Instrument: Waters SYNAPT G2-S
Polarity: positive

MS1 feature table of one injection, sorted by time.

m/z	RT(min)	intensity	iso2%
441.326	13.00	6.8e2	-
326.234	13.00	6.0e2	-
599.543	13.00	5.8e2	-
505.392	13.00	5.5e2	-
547.408	13.00	4.8e2	-
784.518	13.03	1.1e4	-
313.276	13.03	4.1e3	-
806.499	13.03	1.7e3	-
540.450	13.03	1.0e3	-
563.508	13.03	7.8e2	-
688.526	13.03	6.0e2	-
599.508	13.07	1.4e5	-
897.495	13.07	3.6e3	-
808.516	13.07	2.0e3	-
711.502	13.07	8.7e2	-
628.502	13.07	7.1e2	-
524.477	13.07	6.8e2	-
601.481	13.07	5.8e2	-
644.534	13.07	5.2e2	-
772.618	13.07	4.8e2	-
284.269	13.07	4.7e2	-
338.280	13.07	4.7e2	-
658.514	13.07	4.6e2	-
928.730	13.10	8.0e2	-
599.475	13.10	7.3e2	-
333.283	13.10	6.5e2	-
357.278	13.10	6.2e2	-
911.570	13.10	5.9e2	-
355.262	13.10	5.4e2	-
402.361	13.14	1.4e3	-
512.419	13.14	8.7e2	-
584.477	13.14	7.1e2	-
641.518	13.14	5.9e2	-
887.578	13.14	5.7e2	-
631.504	13.14	4.7e2	-
611.354	13.19	6.1e3	9
633.337	13.19	2.5e3	-
407.340	13.19	1.0e3	-
251.048	13.19	9.1e2	-
649.310	13.19	8.9e2	-
325.218	13.19	6.0e2	-
365.279	13.19	4.4e2	-
285.337	13.23	2.6e3	-
579.327	13.23	2.1e3	-
479.378	13.23	8.0e2	-
468.379	13.23	7.4e2	-
579.533	13.23	6.8e2	-
638.526	13.23	6.1e2	-
281.249	13.23	5.1e2	-
860.541	13.26	1.6e3	-
809.524	13.26	9.1e2	-
649.514	13.26	8.7e2	-
403.325	13.26	5.5e2	-
887.741	13.26	4.8e2	-
133.088	13.26	4.6e2	-
343.266	13.26	4.3e2	-
822.472	13.29	6.8e2	-
649.532	13.29	6.1e2	-
372.350	13.29	5.7e2	-
682.532	13.29	5.2e2	-
672.531	13.29	5.2e2	-
807.503	13.33	9.5e2	-
653.551	13.33	7.6e2	-
151.098	13.33	7.3e2	-
494.396	13.33	6.8e2	-
400.381	13.33	5.6e2	-
424.366	13.33	4.4e2	-
817.507	13.33	4.4e2	-
301.288	13.36	8.5e2	-
468.393	13.36	7.0e2	-
357.282	13.36	6.1e2	-
593.342	13.42	4.3e3	-
360.365	13.42	2.6e3	-
615.326	13.42	1.9e3	-
787.532	13.42	9.2e2	-
631.300	13.42	6.9e2	-
702.539	13.42	5.7e2	-
642.523	13.42	4.5e2	-
911.558	13.45	7.6e2	-
838.556	13.45	5.7e2	-
620.783	13.48	1.6e3	-
903.503	13.48	9.8e2	-
899.515	13.48	8.7e2	-
468.385	13.48	6.3e2	-
171.151	13.48	5.7e2	-
520.513	13.48	5.5e2	-
787.600	13.48	4.9e2	-
624.511	13.52	2.4e3	-
600.475	13.52	1.1e3	-
696.585	13.52	8.0e2	-
737.507	13.52	7.1e2	-
637.530	13.52	7.0e2	-
491.377	13.52	6.4e2	-
926.516	13.52	6.3e2	-
811.494	13.52	6.1e2	-
338.344	13.52	5.4e2	-
927.727	13.55	9.3e2	-
924.512	13.55	8.9e2	-
589.487	13.55	6.8e2	-
650.532	13.55	5.6e2	-
911.739	13.55	5.2e2	-
613.521	13.61	6.2e2	-
886.726	13.61	4.6e2	-
161.061	13.64	1.2e4	-
133.066	13.64	2.8e3	-
430.392	13.64	1.1e3	-
179.073	13.64	7.5e2	-
658.515	13.64	7.0e2	-
549.419	13.64	5.1e2	-
333.280	13.64	5.0e2	-
623.508	13.67	4.9e3	-
886.563	13.67	1.3e3	-
899.499	13.67	1.1e3	-
363.313	13.67	1.0e3	-
708.547	13.67	4.7e2	-
836.552	13.71	1.4e3	-
643.535	13.71	1.0e3	-
928.735	13.71	9.4e2	-
614.525	13.71	5.7e2	-
819.525	13.71	5.2e2	-
311.261	13.71	4.9e2	-
633.506	13.71	4.4e2	-
631.564	13.71	4.3e2	-
832.514	13.74	2.0e3	-
615.326	13.74	1.5e3	-
786.531	13.74	8.8e2	-
594.347	13.74	8.1e2	-
614.487	13.74	7.7e2	-
519.409	13.74	6.9e2	-
631.497	13.74	6.1e2	-
797.528	13.74	5.6e2	-
524.477	13.74	4.9e2	-
615.501	13.77	1.5e3	-
813.552	13.77	1.0e3	-
312.365	13.77	6.3e2	-
651.397	13.77	5.6e2	-
900.499	13.77	4.6e2	-
869.731	13.77	4.5e2	-
647.352	13.83	3.7e3	-
527.392	13.83	1.1e3	-
280.099	13.83	9.7e2	-
844.618	13.83	6.2e2	-
930.612	13.83	6.1e2	-
951.812	13.83	5.8e2	-
879.672	13.83	5.2e2	-
768.674	13.83	5.0e2	-
361.277	13.83	4.9e2	-
905.597	13.83	4.8e2	-
482.408	13.83	4.7e2	-
810.533	13.86	6.7e3	-
625.369	13.86	5.4e3	13
963.800	13.86	7.8e2	-
507.409	13.86	6.7e2	-
400.381	13.86	6.2e2	-
526.436	13.86	6.2e2	-
788.600	13.86	5.8e2	-
158.097	13.86	5.4e2	-
772.619	13.86	5.0e2	-
901.539	13.86	4.9e2	-
831.498	13.86	4.4e2	-
625.524	13.90	7.0e4	-
467.377	13.90	1.5e3	-
663.323	13.90	6.9e2	-
494.397	13.90	6.6e2	-
531.410	13.90	5.2e2	-
589.497	13.90	4.7e2	-
326.234	13.90	4.4e2	-
904.765	13.90	4.4e2	-
795.520	13.93	1.6e3	-
605.481	13.93	7.0e2	-
813.541	13.93	6.9e2	-
771.518	13.93	6.6e2	-
617.521	13.93	6.0e2	-
887.737	13.93	5.9e2	-
809.529	13.93	5.9e2	-
299.260	13.93	5.0e2	-
533.424	13.93	4.6e2	-
839.654	13.93	4.5e2	-
339.292	13.96	2.9e3	-
924.515	13.96	1.9e3	-
162.065	13.96	1.4e3	-
837.553	13.96	1.2e3	-
573.492	13.96	8.5e2	-
817.515	13.96	7.2e2	-
929.518	13.96	7.2e2	-
570.462	13.96	7.1e2	-
270.282	14.00	1.9e3	-
832.518	14.00	1.8e3	-
630.556	14.00	1.5e3	-
848.489	14.00	8.6e2	-
927.742	14.00	8.2e2	-
760.524	14.00	7.2e2	-
931.531	14.00	6.7e2	-
871.746	14.00	5.6e2	-
944.712	14.00	5.4e2	-
325.217	14.00	5.4e2	-
219.060	14.00	4.7e2	-
628.542	14.05	1.3e4	-
907.537	14.05	1.0e4	-
607.358	14.05	4.6e3	10
